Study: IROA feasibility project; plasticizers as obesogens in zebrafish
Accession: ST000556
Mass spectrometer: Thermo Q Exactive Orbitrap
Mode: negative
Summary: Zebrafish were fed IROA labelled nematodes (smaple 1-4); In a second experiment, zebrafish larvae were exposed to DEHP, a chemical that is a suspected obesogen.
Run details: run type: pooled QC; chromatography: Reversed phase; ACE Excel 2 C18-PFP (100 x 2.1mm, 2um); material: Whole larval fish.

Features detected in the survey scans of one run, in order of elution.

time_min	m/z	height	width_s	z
15.14	83.036	1.6e4	8	-
15.16	817.580	1.4e4	52	-
15.17	92.007	6.2e4	9	-
15.18	83.036	1.5e4	3	-
15.18	344.280	2.7e4	3	1
15.18	94.924	1.8e4	56	-
15.19	334.252	1.7e4	3	-
15.21	264.161	2.5e4	4	1
15.22	838.598	1.5e4	94	-
15.22	879.591	2.2e4	112	-
15.24	611.160	5.7e4	4	1
15.26	828.577	3.5e4	178	-
15.28	92.007	6.2e4	5	-
15.28	90.998	2.0e4	9	-
15.32	816.572	2.7e4	126	-
15.32	299.260	1.9e4	4	1
15.32	833.611	1.9e4	146	1
15.33	128.878	1.6e4	110	-
15.34	220.853	2.3e4	115	-
15.34	830.652	1.9e4	138	-
15.36	264.161	1.6e4	5	-
15.36	112.989	4.2e4	2	-
15.36	829.641	3.6e4	159	-
15.37	92.007	5.8e4	9	-
15.41	297.244	1.6e4	3	-
15.41	91.030	3.9e4	120	-
15.42	90.998	1.8e4	3	-
15.43	142.982	1.7e4	211	-
15.44	220.147	6.7e4	3	1
15.45	812.581	2.1e4	141	-
15.49	90.999	1.7e4	12	-
15.50	92.007	5.8e4	15	-
15.57	94.924	3.5e4	10	-
15.58	832.606	3.3e4	157	-
15.61	309.146	1.6e4	3	-
15.63	297.244	1.5e4	3	-
15.67	91.022	5.8e4	4	-
15.68	241.055	1.2e5	3	1
15.68	581.138	7.9e4	3	1
15.68	571.111	4.9e4	3	1
15.68	297.047	3.2e4	4	1
15.68	224.027	2.9e4	3	-
15.68	285.065	2.1e4	3	-
15.68	225.025	1.7e4	3	-
15.74	951.237	1.5e4	27	1
15.79	92.007	5.6e4	26	-
15.80	295.189	3.4e4	3	1
15.80	227.202	1.0e5	3	1
15.81	94.924	2.0e4	50	-
15.85	90.999	1.8e4	41	-
15.87	893.407	1.9e4	61	-
15.91	124.051	2.7e4	3	-
15.91	163.063	2.6e4	2	-
15.91	148.051	2.1e4	2	-
15.91	186.078	1.5e4	1	-
15.91	112.979	2.3e4	1	-
15.91	147.067	1.6e4	2	-
15.97	297.244	1.7e4	3	-
15.98	457.184	6.1e4	5	1
16.00	500.213	1.8e4	101	-
16.07	365.246	3.9e4	4	-
16.08	375.274	2.6e4	3	1
16.08	253.217	6.6e4	3	1
16.11	91.022	1.8e4	15	-
16.19	386.197	5.5e4	3	1
16.22	550.171	1.6e4	5	-
16.23	279.233	4.5e4	3	1
16.23	523.155	3.2e4	6	1
16.26	91.030	4.0e4	3	-
16.26	159.067	1.6e4	3	-
16.27	109.041	6.2e4	31	-
16.27	163.063	2.5e4	3	-
16.29	91.030	3.5e4	5	-
16.33	407.204	1.6e4	8	1
16.34	98.949	1.6e4	2	-
16.35	283.263	1.1e5	8	1
16.35	351.252	2.1e4	8	-
16.37	297.244	2.2e4	4	1
16.40	91.030	3.7e4	4	-
16.41	494.912	2.6e4	116	-
16.41	122.036	2.6e4	56	-
16.41	149.047	1.6e4	14	-
16.42	91.030	3.9e4	2	-
16.46	90.998	1.7e4	10	-
16.50	445.177	2.0e4	85	-
16.52	241.218	1.8e4	3	-
16.53	455.206	3.3e4	89	-
16.57	499.211	5.6e4	144	-
16.59	426.922	2.9e4	112	-
16.59	90.998	1.7e4	5	-
16.62	484.881	2.0e4	72	-
16.67	92.007	5.9e4	21	-
16.68	416.894	2.5e4	92	-
16.69	655.161	1.1e5	3	1
16.69	91.022	7.2e4	3	-
16.69	645.130	5.5e4	3	1
16.69	297.047	3.8e4	4	1
16.69	316.075	2.1e4	3	-
16.69	211.046	2.0e4	7	-
16.76	407.204	1.6e4	5	-
16.77	112.979	2.8e4	3	-
16.77	83.036	2.2e4	99	-
16.77	92.007	5.9e4	7	-
16.77	562.896	2.4e4	72	-
16.77	333.937	1.6e4	54	-
16.79	429.303	4.2e4	7	1
16.79	588.895	2.8e4	72	-
16.79	94.980	1.8e4	34	-
16.79	100.961	1.0e5	129	-
16.80	434.861	1.5e4	17	-
16.83	87.008	1.9e4	29	-
16.84	119.947	1.4e5	159	-
16.84	502.849	1.5e4	22	-
16.84	92.928	6.0e4	21	-
16.84	94.924	4.0e4	21	-
16.84	80.974	3.8e4	144	-
16.85	170.944	5.5e4	104	-
16.85	296.890	4.9e4	34	-
16.85	96.960	1.6e4	78	-
16.85	306.918	1.1e5	112	1
16.85	249.964	1.6e4	71	-
16.87	228.902	2.9e4	29	-
16.87	162.982	8.2e4	155	-
16.87	240.928	3.9e4	104	-
16.88	118.992	5.4e4	317	-
16.88	208.014	2.6e4	89	-
16.88	136.863	7.1e4	178	-
16.88	112.979	2.9e4	6	-
16.88	364.878	2.8e4	28	-
16.88	925.383	2.8e4	60	-
16.88	112.955	2.1e4	76	-
16.88	500.854	2.0e4	26	-
16.88	126.905	1.5e4	25	-
16.89	384.936	1.1e5	158	-
16.89	366.874	1.9e4	25	-
16.89	880.606	1.5e4	26	-
16.90	121.944	4.9e4	28	-
16.90	84.990	2.2e4	33	-
16.91	926.385	1.8e4	51	-
16.91	552.867	1.7e4	44	-
16.91	164.836	1.6e4	18	-
16.92	432.864	1.9e4	29	-
16.92	168.989	1.7e4	24	-
16.92	90.998	1.7e4	7	-
16.92	238.931	1.2e5	119	-
16.92	141.067	6.7e4	108	-
16.92	520.909	5.0e4	72	-
16.92	376.903	2.3e4	77	-
16.93	218.986	1.5e4	37	-
16.94	489.183	2.6e4	135	-
16.94	178.842	2.0e4	27	-
16.96	442.893	5.3e4	92	-
16.96	578.868	2.5e4	36	-
16.96	157.011	1.7e4	42	-
16.96	149.994	1.2e5	124	1
16.96	646.858	1.5e4	24	-
16.96	114.990	4.1e4	367	-
16.96	230.900	2.0e4	32	-
16.97	510.880	3.7e4	72	-
16.97	288.859	1.5e4	22	-
16.97	317.950	1.5e4	52	-
16.97	137.986	1.8e4	121	-
16.98	374.907	6.8e4	105	-
16.98	176.843	1.8e4	27	-
16.98	112.998	7.1e4	2	-
16.98	927.376	1.9e4	35	-
16.99	113.989	1.1e5	509	-
16.99	298.886	3.1e4	34	-
16.99	568.839	1.7e4	27	-
16.99	538.126	2.5e4	4	-
16.99	82.971	1.7e4	39	-
16.99	129.936	1.5e4	5	-
17.00	112.979	3.2e4	1	-
17.00	154.037	2.0e4	23	-
17.00	444.893	2.0e4	31	-
17.00	788.583	1.7e4	17	-
17.00	114.934	1.5e4	4	-
17.01	160.052	1.4e5	3	-
17.01	96.009	1.4e5	1	-
17.01	156.056	1.2e5	3	-
17.01	113.035	1.1e5	2	-
17.01	146.072	9.4e4	1	-
17.01	187.062	8.9e4	2	-
17.01	162.067	8.5e4	1	-
17.01	185.083	4.4e4	1	-
17.01	189.078	3.8e4	1	-
17.01	162.078	2.7e4	2	-
17.01	127.051	2.4e4	2	-
17.02	137.047	1.1e5	3	-
17.02	175.062	1.0e5	3	-
17.02	126.031	7.8e4	2	-
17.02	202.073	6.5e4	2	-
17.02	190.073	5.0e4	1	-
17.02	173.083	3.9e4	2	-
17.02	186.066	3.1e4	2	-
17.02	191.057	2.9e4	1	-
17.02	190.037	2.9e4	1	-
17.02	111.033	2.8e4	2	-
17.02	164.058	2.8e4	1	-
17.02	201.089	2.2e4	1	-
17.02	212.069	2.1e4	3	-
17.02	148.040	1.2e5	3	-
17.02	174.079	1.2e5	2	-
17.02	199.073	1.2e5	2	-
17.02	135.068	1.1e5	2	-
17.02	176.058	1.1e5	2	-
17.02	173.071	8.5e4	2	-
17.02	162.043	8.4e4	2	-
17.02	160.027	8.4e4	3	-
17.02	184.051	8.4e4	3	-
17.02	148.063	7.8e4	2	-
17.02	151.026	7.7e4	1	-
17.02	150.055	7.3e4	2	-
17.02	84.022	7.0e4	3	-
17.02	164.047	6.7e4	3	-
17.02	162.055	6.7e4	3	-
17.02	148.027	6.5e4	3	-
17.02	173.035	6.3e4	3	-
17.02	198.067	6.1e4	3	-
17.02	213.053	5.4e4	1	-
17.02	179.057	5.2e4	3	-
17.02	163.026	5.0e4	2	-
17.02	151.063	5.0e4	2	-
17.02	100.999	4.5e4	1	-
17.02	215.068	4.4e4	1	-
17.02	152.046	4.4e4	2	-
17.02	222.053	4.1e4	2	-
17.02	201.053	4.0e4	1	-
17.02	210.053	3.6e4	2	-
17.02	225.089	3.5e4	2	-
17.02	213.090	3.5e4	2	-
17.02	238.085	3.4e4	2	-
17.02	214.062	3.1e4	1	-
17.02	226.085	3.1e4	1	-
17.02	252.101	3.0e4	1	-
17.02	200.081	2.9e4	1	-
17.02	229.084	2.2e4	1	-
17.02	186.042	1.3e5	3	-
17.02	195.042	9.9e4	3	-
17.02	173.059	7.9e4	3	-
17.02	200.057	7.9e4	3	-
17.02	185.071	7.9e4	4	-
17.02	223.073	7.1e4	3	-
17.02	175.051	6.5e4	2	-
17.02	187.050	6.3e4	2	-
17.02	177.042	6.2e4	2	-
17.02	161.035	6.1e4	2	-
17.02	187.074	5.1e4	2	-
17.02	148.015	4.8e4	4	-
17.02	182.035	4.7e4	3	-
17.02	224.069	4.7e4	2	-
17.02	137.023	4.3e4	2	-
17.02	175.026	4.0e4	1	-
17.02	227.069	3.7e4	1	-
17.02	250.085	3.5e4	1	-
17.02	189.066	3.2e4	1	-
17.02	199.050	3.0e4	1	-
17.02	199.037	2.9e4	1	-
17.02	78.009	2.8e4	2	-
17.02	224.082	2.4e4	1	-
17.02	189.053	2.4e4	1	-
17.02	223.062	2.2e4	1	-
17.02	211.037	2.2e4	1	-
17.03	155.024	1.4e5	4	-
17.03	209.058	1.1e5	3	-
17.03	136.015	1.1e5	3	-
17.03	171.031	1.0e5	2	-
17.03	171.043	1.0e5	3	-
17.03	123.044	9.4e4	4	-
17.03	198.078	9.1e4	4	-
17.03	169.028	6.5e4	2	-
17.03	189.042	5.6e4	1	-
17.03	181.027	5.0e4	3	-
17.03	194.035	4.1e4	2	-
17.03	212.058	3.6e4	3	-
17.03	185.034	3.4e4	3	-
17.03	235.074	3.4e4	1	-
17.03	163.039	3.3e4	2	-
17.03	199.063	3.2e4	3	-
17.03	209.047	2.4e4	2	-
17.03	80.025	1.3e5	3	-
17.03	157.040	1.2e5	4	-
17.03	146.060	1.1e5	4	-
17.03	159.043	7.0e4	3	-
17.03	98.012	6.8e4	3	-
17.03	207.042	6.6e4	3	-
17.03	210.066	6.4e4	3	-
17.03	198.042	6.4e4	3	-
17.03	167.024	6.1e4	2	-
17.03	184.026	5.6e4	2	-
17.03	196.050	5.5e4	3	-
17.03	162.031	5.3e4	3	-
17.03	181.040	5.3e4	3	-
17.03	236.069	4.1e4	1	-
17.03	208.051	4.1e4	2	-
17.03	79.006	4.0e4	2	-
17.03	173.065	3.9e4	2	-
17.03	162.049	2.7e4	3	-
17.03	186.054	2.6e4	3	-
17.03	225.053	2.2e4	2	-
17.03	100.023	2.7e4	4	-
17.03	210.043	2.6e4	2	-
17.03	178.049	2.1e4	4	-
17.04	135.020	8.7e4	3	-
17.04	101.014	5.7e4	3	-
17.04	168.056	5.5e4	1	-
17.04	195.055	5.3e4	3	-
17.04	76.006	4.9e4	4	-
17.04	160.071	3.8e4	4	-
17.04	160.015	3.3e4	1	-
17.04	198.054	2.7e4	1	-
17.04	248.068	2.1e4	1	-
17.04	126.010	1.4e5	2	-
17.04	153.033	1.2e5	1	-
17.04	179.036	1.2e5	2	-
17.04	115.018	1.1e5	4	-
17.04	138.010	1.1e5	1	-
17.04	183.067	1.0e5	3	-
17.04	166.041	1.0e5	2	-
17.04	152.013	9.6e4	1	-
17.04	208.063	8.7e4	2	-
17.04	153.020	8.7e4	2	-
17.04	185.047	8.5e4	3	-
17.04	112.007	8.2e4	1	-
17.04	192.031	7.8e4	2	-
17.04	193.039	7.4e4	2	-
17.04	183.031	7.4e4	2	-
17.04	152.025	7.0e4	1	-
17.04	206.047	6.5e4	2	-
17.04	221.058	6.4e4	2	-
17.04	178.028	6.0e4	1	-
17.04	193.051	6.0e4	1	-
17.04	179.023	5.7e4	1	-
17.04	139.030	5.7e4	1	-
17.04	197.047	5.7e4	2	-
17.04	169.015	5.6e4	2	-
17.04	191.036	5.6e4	1	-
17.04	182.060	5.5e4	3	-
17.04	108.949	5.2e4	1	-
17.04	152.939	4.9e4	2	-
17.04	180.044	4.7e4	2	-
17.04	195.068	4.6e4	1	-
17.04	193.027	4.5e4	2	-
17.04	168.020	4.2e4	2	-
17.04	220.063	4.2e4	1	-
17.04	166.027	3.7e4	3	-
17.04	207.055	3.5e4	1	-
17.04	180.019	2.6e4	2	-
17.04	196.038	2.5e4	2	-
17.04	209.069	2.5e4	3	-
17.04	222.078	2.1e4	3	-
17.04	124.944	2.0e4	1	-
17.05	83.045	2.3e4	3	-
17.05	197.071	4.4e4	2	-
17.05	81.004	2.3e4	3	-
17.05	110.012	3.4e4	5	-
17.06	151.039	1.9e4	4	-
17.06	83.001	2.9e4	6	-
17.07	91.006	5.1e4	3	-
17.07	130.998	1.9e4	1	-
17.07	162.982	1.7e4	2	-
17.07	130.878	1.5e4	1	-
17.07	85.004	1.2e5	8	-
17.07	109.999	1.6e4	6	-
17.08	90.032	1.6e4	4	-
17.08	112.015	2.9e4	7	-
17.08	80.974	2.8e4	11	-
17.10	87.019	7.0e4	5	-
17.10	128.047	1.6e4	5	-
17.11	114.031	1.6e4	6	-
17.12	90.017	2.5e4	3	-
17.13	94.040	4.8e4	4	-
17.15	82.971	1.8e4	10	-
17.16	115.051	3.2e4	10	-
17.18	192.991	1.5e4	16	-
17.29	92.025	5.9e4	3	-
